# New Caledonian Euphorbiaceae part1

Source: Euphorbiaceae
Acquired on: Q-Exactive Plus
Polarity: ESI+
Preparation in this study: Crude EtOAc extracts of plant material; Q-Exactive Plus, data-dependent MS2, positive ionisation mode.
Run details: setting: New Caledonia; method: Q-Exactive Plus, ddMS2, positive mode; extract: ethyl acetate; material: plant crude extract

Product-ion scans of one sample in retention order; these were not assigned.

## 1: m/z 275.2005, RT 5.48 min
57.0342 28 | 67.0548 25 | 69.0705 23 | 81.0703 40 | 91.0545 47 | 93.0701 39 | 95.0858 34 | 105.0701 84 | 107.0857 31 | 119.0856 78 | 121.1012 23 | 131.0854 31 | 133.1011 100 | 145.1010 30 | 147.1166 63 | 159.1166 28 | 219.1742 64 | 275.2003 91

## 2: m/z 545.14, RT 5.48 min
414.0710 9 | 415.0805 8 | 427.0806 25 | 428.0848 9 | 429.0992 23 | 441.0982 17 | 444.0823 12 | 445.0922 28 | 455.0782 10 | 456.0825 21 | 459.1075 100 | 460.1118 28 | 470.0989 23 | 471.1075 50 | 487.1019 63 | 488.1053 13 | 502.1252 10 | 545.1434 11

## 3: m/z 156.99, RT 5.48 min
63.9893 1 | 72.9376 1 | 74.9380 30 | 78.9975 3 | 92.9484 10 | 97.0079 8 | 102.0913 1 | 106.9922 16 | 110.0716 2 | 113.9638 1 | 114.9656 1 | 115.9642 100 | 116.9604 1 | 116.9717 2 | 125.0025 26 | 133.9746 24 | 156.9903 1

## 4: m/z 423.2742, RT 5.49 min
67.0548 70 | 79.0547 60 | 81.0703 100 | 91.0546 31 | 93.0702 100 | 95.0858 87 | 97.0287 92 | 105.0701 38 | 107.0857 73 | 109.1014 51 | 119.0856 44 | 121.1012 88 | 131.0856 33 | 133.1012 42 | 135.1168 57 | 145.1010 34 | 147.1167 29 | 159.1168 31

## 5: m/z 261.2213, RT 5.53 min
81.0704 48 | 93.0702 52 | 95.0858 68 | 105.0701 38 | 107.0859 57 | 109.1013 43 | 119.0856 49 | 121.1013 100 | 133.1010 39 | 135.1168 64 | 147.1167 55 | 161.1327 39 | 173.1322 37 | 175.1481 66 | 187.1481 35 | 203.1794 59 | 243.2102 55 | 261.2211 41

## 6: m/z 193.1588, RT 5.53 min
69.0705 31 | 71.0497 27 | 81.0704 25 | 85.0652 19 | 93.0702 37 | 95.0495 31 | 95.0859 28 | 107.0858 48 | 109.0651 97 | 109.1014 32 | 119.0857 39 | 121.1013 18 | 123.1170 30 | 133.1012 39 | 135.1168 86 | 137.0960 28 | 175.1481 79 | 193.1586 100

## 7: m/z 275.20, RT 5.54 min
55.0550 35 | 67.0548 42 | 79.0546 46 | 81.0704 59 | 91.0547 50 | 93.0701 53 | 95.0858 43 | 105.0700 96 | 107.0857 62 | 109.1015 40 | 119.0856 86 | 121.1010 36 | 133.1012 100 | 145.1007 35 | 147.1165 70 | 149.0960 78 | 159.1167 40 | 275.2007 89

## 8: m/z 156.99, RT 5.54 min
63.9899 2 | 72.9377 1 | 74.9380 28 | 78.9974 2 | 92.9484 11 | 97.0079 6 | 106.9922 15 | 110.0713 2 | 113.9637 1 | 115.9642 100 | 116.9604 1 | 116.9717 2 | 125.0025 23 | 133.9745 23 | 142.0775 1 | 156.9905 2

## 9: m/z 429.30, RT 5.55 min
95.0857 60 | 107.0855 60 | 109.1012 48 | 119.0858 47 | 121.1012 68 | 133.1011 90 | 135.0804 100 | 135.1169 53 | 147.1167 62 | 149.0963 39 | 149.1324 42 | 159.1163 50 | 161.0964 52 | 173.1323 38 | 175.1114 67 | 203.1432 70 | 217.1583 38 | 229.1581 39

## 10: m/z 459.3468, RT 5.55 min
95.0859 38 | 109.1013 36 | 119.0856 39 | 121.1013 33 | 133.1011 38 | 135.1168 37 | 147.1169 38 | 149.1324 42 | 175.1479 31 | 187.1480 42 | 189.1637 46 | 201.1639 58 | 203.1429 51 | 203.1791 57 | 205.1586 34 | 405.3150 57 | 423.3245 31 | 459.3475 100

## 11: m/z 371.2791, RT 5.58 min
57.0341 39 | 57.0705 62 | 67.0548 49 | 69.0704 67 | 71.0861 40 | 81.0702 93 | 83.0859 72 | 85.1015 34 | 93.0704 34 | 95.0858 100 | 97.1015 59 | 107.0859 33 | 109.1012 52 | 121.1012 56 | 125.0961 33 | 135.1166 50 | 149.1322 35 | 268.2628 37

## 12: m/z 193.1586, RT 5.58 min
69.0704 27 | 71.0497 17 | 81.0702 24 | 85.0651 18 | 93.0702 31 | 95.0494 33 | 95.0857 25 | 105.0699 15 | 107.0856 50 | 109.0649 100 | 109.1013 27 | 119.0857 40 | 123.1167 32 | 133.1009 33 | 135.1167 77 | 137.0961 26 | 175.1479 62 | 193.1584 93

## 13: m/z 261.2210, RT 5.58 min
69.0705 47 | 81.0703 71 | 93.0701 90 | 95.0858 80 | 107.0858 93 | 109.1012 48 | 119.0857 39 | 121.1013 100 | 133.1010 47 | 135.1166 96 | 147.1165 61 | 149.1327 51 | 161.1321 67 | 173.1321 40 | 187.1476 49 | 203.1790 62 | 243.2102 59 | 261.2209 45

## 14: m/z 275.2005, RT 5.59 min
55.0549 40 | 67.0547 50 | 79.0547 41 | 81.0703 64 | 91.0546 50 | 93.0702 47 | 95.0858 45 | 105.0701 93 | 107.0858 64 | 109.1014 42 | 119.0856 100 | 121.1012 35 | 131.0856 36 | 133.1011 100 | 147.1167 87 | 149.0960 69 | 159.1168 45 | 275.2005 99

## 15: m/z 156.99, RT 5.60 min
72.9376 1 | 74.9379 29 | 78.9974 2 | 92.9482 10 | 97.0077 7 | 106.9920 15 | 110.0712 2 | 115.9640 100 | 116.9602 1 | 116.9715 2 | 125.0023 24 | 133.9743 23 | 142.0772 1 | 156.9902 1

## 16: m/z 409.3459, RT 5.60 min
81.0702 47 | 85.0650 75 | 95.0856 100 | 107.0855 66 | 109.1011 88 | 121.1010 78 | 123.1166 57 | 133.1009 62 | 135.1167 56 | 147.1165 61 | 149.1321 52 | 161.1321 53 | 163.1476 52 | 175.1476 53 | 187.1475 50 | 189.1630 48 | 203.1789 65 | 217.1946 56

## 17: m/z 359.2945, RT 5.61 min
81.0703 65 | 83.0859 38 | 93.0703 50 | 95.0858 86 | 107.0858 80 | 109.1014 76 | 111.0806 68 | 121.1013 100 | 123.1170 56 | 127.0754 62 | 129.0910 91 | 133.1011 53 | 135.1167 46 | 147.1167 67 | 149.1323 46 | 161.1324 54 | 175.1479 53 | 189.1637 54

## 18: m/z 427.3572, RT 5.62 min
81.0704 48 | 85.0652 44 | 95.0858 100 | 107.0857 60 | 109.1014 70 | 119.0856 47 | 121.1014 64 | 123.1169 80 | 133.1012 62 | 135.1167 51 | 147.1167 50 | 149.1324 40 | 161.1322 48 | 175.1477 55 | 187.1482 45 | 189.1633 52 | 215.1795 48 | 243.2110 42

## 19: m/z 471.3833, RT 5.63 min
69.0704 36 | 81.0704 70 | 93.0704 37 | 95.0857 90 | 107.0857 100 | 109.1015 87 | 119.0855 41 | 121.1014 79 | 123.1171 45 | 133.1010 55 | 135.1170 60 | 145.1011 37 | 147.1166 50 | 149.1323 39 | 159.1170 39 | 161.1321 54 | 173.1331 38 | 201.1639 29

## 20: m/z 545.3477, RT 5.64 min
84.0383 6 | 155.0371 6 | 161.0566 8 | 177.0888 10 | 195.0987 6 | 229.1199 100 | 243.1374 9 | 245.1148 6 | 245.1516 50 | 259.1288 7 | 261.1454 13 | 275.1629 7 | 313.1760 7 | 329.1724 7 | 395.2573 9 | 413.2644 11 | 495.3116 6 | 510.0830 7

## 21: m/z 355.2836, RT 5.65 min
63.8829 40 | 63.8867 37 | 67.0548 41 | 69.0705 44 | 81.0703 99 | 83.0861 39 | 93.0701 28 | 95.0859 100 | 107.0857 40 | 109.1012 54 | 121.1013 40 | 123.1170 39 | 133.1013 30 | 135.1170 32 | 147.1167 30 | 149.1325 25 | 245.2265 26 | 308.8997 49

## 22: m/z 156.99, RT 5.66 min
64.0081 1 | 72.9377 1 | 74.9380 29 | 78.9976 2 | 92.9485 10 | 97.0079 6 | 102.0913 1 | 106.9922 14 | 110.0715 2 | 110.9590 1 | 114.9659 1 | 115.9642 100 | 116.9604 1 | 116.9718 2 | 125.0026 19 | 133.9746 24 | 142.0774 1 | 156.9906 2

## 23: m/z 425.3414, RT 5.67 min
81.0703 45 | 85.0652 76 | 95.0858 100 | 107.0857 84 | 109.1014 95 | 119.0855 69 | 121.1012 95 | 133.1011 85 | 135.1168 68 | 145.1012 60 | 147.1167 69 | 159.1166 57 | 161.1324 88 | 173.1322 61 | 175.1483 61 | 187.1479 92 | 201.1637 79 | 215.1788 43

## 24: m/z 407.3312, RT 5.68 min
85.0652 83 | 95.0859 94 | 107.0857 100 | 109.1014 57 | 119.0856 53 | 121.1013 84 | 133.1012 56 | 135.1169 51 | 145.1010 67 | 147.1168 51 | 159.1167 71 | 161.1324 62 | 173.1325 65 | 175.1479 47 | 187.1481 94 | 201.1636 91 | 215.1792 52 | 407.3305 59

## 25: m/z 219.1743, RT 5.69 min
67.0548 3 | 69.0340 3 | 81.0703 4 | 93.0700 4 | 95.0860 4 | 105.0701 3 | 107.0858 7 | 109.1014 100 | 110.1048 6 | 121.1014 3 | 125.0961 79 | 126.0994 5 | 145.1008 3 | 151.1116 21 | 159.1168 3 | 161.1323 9 | 201.1637 8 | 219.1742 24

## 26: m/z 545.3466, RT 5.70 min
63.9200 94 | 106.0391 12 | 177.0891 26 | 203.1044 13 | 217.1201 29 | 229.1199 100 | 245.1515 53 | 261.1451 38 | 313.1780 81 | 327.1927 21 | 345.2033 13 | 381.2391 57 | 395.2566 13 | 397.2349 27 | 463.2804 13 | 479.3131 13 | 481.2909 30 | 545.3516 32

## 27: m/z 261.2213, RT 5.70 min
69.0705 49 | 81.0704 94 | 93.0703 89 | 95.0859 88 | 107.0858 94 | 109.1014 49 | 119.0856 46 | 121.1014 100 | 133.1012 53 | 135.1168 82 | 147.1168 66 | 149.1325 55 | 161.1323 55 | 173.1324 48 | 187.1481 51 | 203.1794 63 | 243.2108 77 | 261.2210 59

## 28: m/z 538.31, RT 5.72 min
185.0417 7 | 259.0794 2 | 301.2002 3 | 302.2023 2 | 375.2514 2 | 538.3068 100

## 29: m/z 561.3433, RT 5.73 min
80.0240 2 | 81.0704 3 | 121.1011 3 | 159.0774 2 | 177.0888 6 | 203.1039 3 | 217.1200 7 | 229.1198 100 | 230.1228 9 | 245.1138 2 | 257.1509 7 | 261.1456 6 | 311.1611 2 | 313.1786 2 | 329.1732 12 | 379.2237 8 | 395.2565 9 | 397.2354 14

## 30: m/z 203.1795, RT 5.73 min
67.0549 7 | 69.0705 7 | 81.0703 33 | 91.0546 6 | 93.0702 18 | 95.0859 49 | 105.0702 23 | 107.0858 40 | 109.1014 37 | 119.0857 20 | 121.1012 24 | 123.1169 7 | 133.1012 22 | 135.1170 7 | 147.1168 65 | 161.1324 18 | 175.1481 10 | 203.1794 100

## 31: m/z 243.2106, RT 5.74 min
81.0704 20 | 95.0859 22 | 105.0702 14 | 107.0859 13 | 109.1016 19 | 119.0859 17 | 121.1013 25 | 131.0856 24 | 133.1013 22 | 135.1170 19 | 145.1013 28 | 147.1169 32 | 159.1169 27 | 161.1325 41 | 173.1325 35 | 187.1481 30 | 201.1637 12 | 243.2109 100

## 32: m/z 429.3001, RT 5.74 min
95.0856 50 | 107.0857 69 | 109.1016 38 | 121.1013 100 | 133.1010 37 | 135.1169 42 | 147.1168 45 | 149.1324 34 | 159.1176 36 | 161.1327 58 | 175.1481 41 | 185.1329 35 | 199.1476 39 | 203.1431 44 | 365.2851 48 | 393.2797 61 | 411.2893 52 | 429.3011 64

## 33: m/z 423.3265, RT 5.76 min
81.0704 62 | 85.0652 49 | 93.0703 41 | 95.0859 80 | 107.0858 69 | 109.1015 62 | 119.0858 70 | 121.1013 61 | 133.1011 63 | 135.1168 46 | 137.0961 100 | 145.1011 43 | 147.1169 48 | 149.0962 49 | 159.1166 44 | 161.1326 43 | 173.1324 60 | 175.1480 47

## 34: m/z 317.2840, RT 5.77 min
69.0704 58 | 81.0703 64 | 85.0652 100 | 95.0859 92 | 107.0858 44 | 109.1014 58 | 121.1013 72 | 123.1170 72 | 133.1012 47 | 135.1169 46 | 147.1166 38 | 149.1323 32 | 161.1325 39 | 163.1482 23 | 175.1480 35 | 189.1637 28 | 203.1796 23 | 231.2105 41

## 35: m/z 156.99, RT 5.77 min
74.9381 30 | 78.9976 2 | 92.9485 11 | 97.0079 5 | 106.9923 12 | 110.0715 2 | 115.9643 100 | 116.9604 1 | 116.9718 2 | 125.0026 19 | 133.9747 25 | 142.0779 1 | 156.9905 2

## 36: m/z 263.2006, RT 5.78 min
67.0548 13 | 81.0703 26 | 93.0702 18 | 95.0859 98 | 105.0701 12 | 107.0858 33 | 109.1014 14 | 119.0856 16 | 121.1012 45 | 123.0805 100 | 123.1170 7 | 125.0962 7 | 133.1011 17 | 135.1169 11 | 137.0598 7 | 137.0959 25 | 147.1169 10 | 187.1483 15

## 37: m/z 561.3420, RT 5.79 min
161.0573 18 | 175.1096 5 | 191.1045 5 | 193.0835 17 | 203.1045 19 | 229.1196 100 | 230.1232 6 | 243.1361 5 | 245.1150 13 | 257.1523 6 | 261.1462 40 | 311.1617 6 | 311.1962 6 | 327.1918 11 | 329.1713 15 | 379.2254 16 | 397.2347 43 | 398.2380 5

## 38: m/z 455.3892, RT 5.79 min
69.0704 27 | 81.0702 50 | 93.0703 28 | 95.0858 100 | 107.0858 59 | 109.1013 65 | 119.0856 33 | 121.1012 65 | 123.1167 63 | 125.0961 26 | 133.1011 39 | 135.1166 43 | 147.1166 42 | 149.1323 34 | 159.1167 33 | 161.1322 30 | 187.1481 28 | 189.1643 31

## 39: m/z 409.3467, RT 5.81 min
81.0703 33 | 95.0859 78 | 107.0858 52 | 109.1014 43 | 119.0857 23 | 121.1013 53 | 133.1011 33 | 135.1168 30 | 147.1167 28 | 149.1324 69 | 161.1324 25 | 163.1480 45 | 175.1480 39 | 177.1636 74 | 187.1482 31 | 189.1636 33 | 203.1794 100 | 205.1586 59

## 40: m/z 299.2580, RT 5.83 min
55.0549 38 | 57.0705 36 | 67.0547 48 | 69.0705 100 | 81.0703 73 | 83.0860 91 | 93.0703 26 | 95.0859 76 | 97.1015 92 | 107.0859 39 | 109.1015 53 | 111.1170 30 | 121.1015 45 | 133.1011 44 | 135.1167 30 | 147.1166 25 | 149.1321 31 | 161.1326 26

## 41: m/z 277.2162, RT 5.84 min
55.0550 14 | 67.0548 35 | 69.0705 17 | 71.0861 37 | 79.0547 47 | 81.0703 58 | 83.0860 14 | 93.0702 100 | 95.0859 40 | 105.0701 16 | 107.0858 74 | 109.1013 15 | 119.0857 17 | 121.1013 62 | 135.1168 83 | 149.1324 26 | 179.1428 17 | 277.2159 27

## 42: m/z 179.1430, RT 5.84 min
55.0549 20 | 67.0548 84 | 69.0704 20 | 79.0547 59 | 81.0704 100 | 83.0496 34 | 83.0860 21 | 91.0546 41 | 93.0702 46 | 95.0859 87 | 97.0651 36 | 105.0701 28 | 107.0858 17 | 119.0856 42 | 133.1012 32 | 155.9746 34 | 161.1323 33 | 179.1429 81

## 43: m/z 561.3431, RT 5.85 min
161.0575 17 | 177.0884 6 | 191.1042 11 | 193.0833 20 | 203.1040 6 | 217.1219 4 | 229.1199 43 | 230.1248 6 | 243.1355 5 | 245.1154 4 | 257.1511 5 | 261.1463 20 | 297.1826 100 | 298.1864 17 | 313.1779 4 | 353.2067 4 | 379.2237 5 | 397.2344 14

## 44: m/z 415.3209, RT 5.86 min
81.0704 49 | 93.0703 31 | 95.0859 93 | 101.0601 52 | 107.0858 67 | 109.1014 68 | 119.0857 41 | 121.1013 100 | 123.1168 39 | 125.0962 52 | 133.1012 45 | 135.1168 62 | 147.1168 47 | 149.1325 39 | 161.1324 42 | 175.1480 40 | 189.1637 37 | 191.1794 74

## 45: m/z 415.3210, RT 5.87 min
81.0704 48 | 93.0703 33 | 95.0859 97 | 101.0601 49 | 107.0858 63 | 109.1015 68 | 119.0858 40 | 121.1014 100 | 123.1170 40 | 125.0962 56 | 133.1012 46 | 135.1169 58 | 147.1168 42 | 149.1324 39 | 167.1066 36 | 175.1482 41 | 189.1638 31 | 191.1794 74

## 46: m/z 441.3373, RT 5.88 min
81.0704 59 | 85.0653 71 | 93.0703 51 | 95.0859 100 | 107.0858 89 | 109.1016 80 | 119.0857 70 | 121.1013 89 | 133.1011 83 | 135.1168 75 | 137.0961 61 | 147.1168 73 | 149.1326 51 | 159.1169 50 | 161.1326 59 | 173.1326 51 | 175.1481 63 | 187.1480 53

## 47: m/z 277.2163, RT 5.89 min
67.0549 29 | 69.0705 24 | 79.0548 51 | 81.0704 48 | 83.0861 17 | 91.0546 15 | 93.0703 100 | 95.0859 39 | 105.0703 18 | 107.0859 64 | 109.1014 16 | 119.0857 18 | 121.1014 50 | 135.1169 52 | 147.1169 17 | 149.1325 25 | 235.1694 25 | 277.2160 18

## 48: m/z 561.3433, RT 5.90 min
106.0392 3 | 161.0571 19 | 177.0884 3 | 189.0891 3 | 193.0834 11 | 229.1198 100 | 230.1237 8 | 231.1354 2 | 243.1360 4 | 245.1152 2 | 257.1499 3 | 261.1464 3 | 297.1820 30 | 298.1848 2 | 313.1770 2 | 329.1721 6 | 329.2077 3 | 397.2348 7

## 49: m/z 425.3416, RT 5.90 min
81.0704 55 | 85.0652 67 | 95.0859 100 | 107.0857 48 | 109.1014 68 | 119.0857 49 | 121.1012 67 | 133.1011 62 | 135.1167 54 | 145.1011 52 | 147.1167 57 | 159.1167 51 | 161.1323 67 | 173.1323 39 | 175.1477 41 | 187.1480 75 | 189.1638 44 | 201.1636 77

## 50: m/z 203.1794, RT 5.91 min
67.0547 7 | 69.0704 11 | 81.0703 29 | 84.9601 18 | 93.0702 13 | 95.0858 56 | 105.0701 39 | 107.0857 32 | 109.1014 46 | 119.0855 32 | 121.1013 25 | 123.1167 7 | 133.1011 40 | 145.1010 8 | 147.1166 77 | 161.1324 26 | 175.1478 11 | 203.1794 100

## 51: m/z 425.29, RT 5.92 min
67.0548 46 | 81.0703 82 | 85.0652 63 | 95.0858 100 | 97.0288 47 | 107.0857 45 | 109.1014 67 | 119.0856 35 | 121.1012 62 | 123.1169 39 | 133.1011 50 | 135.1168 46 | 147.1167 50 | 159.1166 33 | 161.1323 55 | 175.1481 33 | 187.1479 56 | 201.1637 48

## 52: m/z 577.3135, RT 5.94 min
107.0856 71 | 109.1015 100 | 115.9749 52 | 121.1014 57 | 303.2353 73 | 382.8131 59

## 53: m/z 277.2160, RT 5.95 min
55.0549 31 | 67.0548 74 | 69.0705 67 | 79.0547 63 | 81.0340 71 | 81.0704 77 | 91.0546 29 | 93.0703 100 | 95.0495 57 | 95.0859 43 | 105.0701 37 | 107.0858 65 | 119.0857 29 | 121.1012 31 | 133.1011 35 | 135.1168 29 | 151.1116 38 | 277.2160 47

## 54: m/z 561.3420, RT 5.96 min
80.0236 8 | 106.0389 6 | 133.0625 6 | 159.0776 7 | 161.0572 100 | 177.0879 8 | 189.0885 16 | 193.0833 50 | 229.1198 92 | 243.1361 22 | 245.1145 7 | 261.1453 30 | 311.1597 14 | 329.1714 32 | 329.2093 16 | 379.2249 17 | 395.2579 7 | 397.2355 30

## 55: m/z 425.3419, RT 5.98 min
81.0704 41 | 85.0653 56 | 95.0859 83 | 107.0858 70 | 109.1015 94 | 119.0856 45 | 121.1013 71 | 123.1170 42 | 133.1012 100 | 135.1168 53 | 145.1012 48 | 147.1168 52 | 149.1325 41 | 159.1167 43 | 161.1325 65 | 173.1323 38 | 187.1481 54 | 201.1636 41

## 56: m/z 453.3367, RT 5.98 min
81.0704 72 | 93.0703 46 | 95.0859 94 | 107.0858 96 | 109.1014 100 | 119.0856 64 | 121.1013 98 | 133.1011 85 | 135.1169 68 | 137.0959 74 | 145.1012 47 | 147.1169 66 | 149.1323 48 | 159.1170 55 | 161.1328 58 | 173.1327 52 | 175.1484 51 | 187.1481 47

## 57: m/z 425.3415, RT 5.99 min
81.0703 34 | 85.0652 67 | 95.0859 75 | 107.0858 69 | 109.1014 85 | 119.0857 41 | 121.1013 64 | 133.1012 100 | 135.1167 52 | 145.1011 45 | 147.1168 51 | 149.1325 36 | 159.1168 43 | 161.1324 68 | 173.1324 34 | 175.1481 33 | 187.1481 52 | 201.1637 48

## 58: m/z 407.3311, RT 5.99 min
95.0859 80 | 107.0858 70 | 109.1014 81 | 119.0856 52 | 121.1013 77 | 133.1011 53 | 135.1168 44 | 145.1012 100 | 147.1167 66 | 159.1167 58 | 161.1324 64 | 173.1323 46 | 175.1481 45 | 187.1480 80 | 189.1637 44 | 201.1637 85 | 205.1586 70 | 407.3300 58

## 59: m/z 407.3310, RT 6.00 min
85.0652 53 | 95.0859 90 | 107.0858 80 | 109.1014 86 | 119.0856 61 | 121.1013 93 | 133.1012 57 | 135.1168 53 | 145.1011 100 | 147.1167 67 | 159.1167 59 | 161.1323 78 | 173.1324 52 | 175.1481 51 | 187.1481 76 | 201.1636 90 | 203.1794 47 | 205.1585 69

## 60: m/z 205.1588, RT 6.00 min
81.0704 27 | 93.0703 18 | 95.0859 24 | 105.0702 33 | 107.0858 27 | 109.1014 22 | 113.9640 25 | 119.0856 12 | 121.1013 66 | 123.1171 12 | 133.1012 100 | 135.1169 17 | 145.1012 16 | 149.0233 11 | 149.1325 36 | 163.1484 11 | 187.1480 16 | 205.1584 15

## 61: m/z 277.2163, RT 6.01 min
55.0549 24 | 67.0548 57 | 69.0705 48 | 79.0547 47 | 81.0340 34 | 81.0704 67 | 93.0703 100 | 95.0496 31 | 95.0859 54 | 105.0702 23 | 107.0858 65 | 109.1015 25 | 119.0855 24 | 121.1013 52 | 133.1012 27 | 135.1169 40 | 147.1168 25 | 277.2165 29

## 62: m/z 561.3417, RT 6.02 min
95.0858 4 | 106.0393 5 | 123.0423 4 | 135.0415 5 | 161.0571 100 | 175.0727 11 | 177.0880 4 | 189.0881 5 | 191.1045 4 | 193.0829 28 | 229.1200 25 | 243.1353 14 | 245.1150 5 | 259.1299 12 | 261.1073 6 | 261.1461 5 | 329.1711 14 | 329.2076 5

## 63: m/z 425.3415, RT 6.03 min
85.0652 52 | 95.0858 57 | 107.0857 64 | 109.1014 81 | 119.0856 46 | 121.1014 50 | 133.1011 100 | 135.1169 47 | 145.1012 39 | 147.1166 44 | 159.1167 43 | 161.1325 68 | 173.1322 36 | 175.1481 40 | 187.1480 49 | 201.1637 52 | 205.1588 34 | 215.1795 31

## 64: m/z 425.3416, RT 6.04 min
81.0703 43 | 85.0652 50 | 95.0859 88 | 107.0858 69 | 109.1014 83 | 119.0855 51 | 121.1012 66 | 123.1168 34 | 133.1012 100 | 135.1168 54 | 145.1012 40 | 147.1167 46 | 149.1323 40 | 159.1168 46 | 161.1323 67 | 175.1480 37 | 187.1479 50 | 201.1638 39

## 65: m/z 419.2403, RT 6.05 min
69.0705 5 | 81.0704 7 | 95.0859 12 | 107.0860 5 | 109.1014 8 | 119.0854 6 | 121.1012 5 | 133.1010 5 | 135.1170 6 | 137.0595 14 | 159.1168 4 | 173.1326 4 | 199.1483 3 | 235.9763 9 | 277.1417 5 | 317.1721 100 | 318.1752 15 | 335.1827 7

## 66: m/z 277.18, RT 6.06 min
55.0549 9 | 67.0548 18 | 69.0705 17 | 79.0547 21 | 81.0704 30 | 93.0703 39 | 95.0495 9 | 95.0859 18 | 105.0702 11 | 107.0858 26 | 109.1015 11 | 111.0443 12 | 119.0857 9 | 121.1013 16 | 133.1013 11 | 135.1168 16 | 137.0597 100 | 147.1167 11

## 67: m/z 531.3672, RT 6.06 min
89.0600 8 | 95.0860 5 | 119.0860 4 | 193.1202 4 | 279.1558 10 | 297.1815 21 | 298.1871 4 | 331.2242 100 | 332.2279 12 | 347.2175 4 | 361.2339 4 | 415.2788 3 | 481.3290 18 | 497.3582 8 | 499.3400 32 | 500.3391 3 | 513.3541 4 | 531.3664 36

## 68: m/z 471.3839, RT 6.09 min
69.0704 28 | 81.0704 60 | 93.0702 47 | 95.0858 100 | 97.1017 38 | 107.0858 81 | 109.1015 81 | 119.0857 36 | 121.1012 69 | 123.1171 37 | 133.1012 46 | 135.1169 70 | 147.1171 36 | 149.1320 37 | 159.1167 27 | 161.1325 41 | 173.1326 28 | 187.1481 26

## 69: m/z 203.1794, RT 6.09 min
69.0705 11 | 81.0703 24 | 84.9602 23 | 93.0702 11 | 95.0859 46 | 105.0700 32 | 107.0858 26 | 109.1014 34 | 119.0857 35 | 121.1011 21 | 123.1168 7 | 133.1012 42 | 145.1010 7 | 147.1167 74 | 148.1201 7 | 161.1325 27 | 175.1479 14 | 203.1793 100

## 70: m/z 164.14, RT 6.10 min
72.9377 14 | 81.0704 2 | 84.9602 1 | 90.9482 6 | 93.0705 2 | 95.0860 2 | 100.0246 2 | 105.0699 1 | 107.0858 4 | 113.9639 53 | 116.9723 3 | 119.0856 1 | 121.1015 2 | 131.9743 17 | 133.9533 1 | 147.0440 3 | 147.1165 1 | 164.1433 100

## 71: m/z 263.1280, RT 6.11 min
69.0705 1 | 81.0704 2 | 93.0704 1 | 95.0859 2 | 109.1014 1 | 137.0601 2 | 163.0757 2 | 164.0465 1 | 175.0755 4 | 181.0496 2 | 189.0548 2 | 191.0702 2 | 203.0705 2 | 207.0652 10 | 217.1225 3 | 227.1076 2 | 245.1172 6 | 263.1278 100

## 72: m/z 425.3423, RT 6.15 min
81.0704 62 | 95.0859 100 | 107.0858 71 | 109.1015 69 | 119.0858 61 | 121.1014 77 | 123.1171 40 | 133.1013 70 | 135.1169 55 | 147.1169 65 | 149.1327 48 | 159.1169 45 | 161.1326 67 | 175.1481 41 | 187.1479 40 | 189.1636 41 | 201.1640 59 | 203.1797 68

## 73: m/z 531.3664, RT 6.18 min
93.0702 7 | 179.1041 6 | 193.1204 9 | 229.1202 12 | 261.1453 7 | 263.1616 100 | 264.1647 7 | 329.2076 8 | 331.2222 16 | 343.2226 6 | 345.2395 10 | 361.2346 7 | 399.2517 15 | 431.2769 7 | 481.3294 18 | 499.3386 30 | 500.3412 8 | 531.3646 42

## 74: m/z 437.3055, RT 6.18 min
81.0703 61 | 95.0858 73 | 107.0858 71 | 109.1014 62 | 119.0856 67 | 121.1012 78 | 133.1012 100 | 135.1168 45 | 145.1010 49 | 147.1167 64 | 159.1167 69 | 161.1323 44 | 173.1323 70 | 175.1480 47 | 187.1480 53 | 201.1638 39 | 215.1430 68 | 307.2050 60
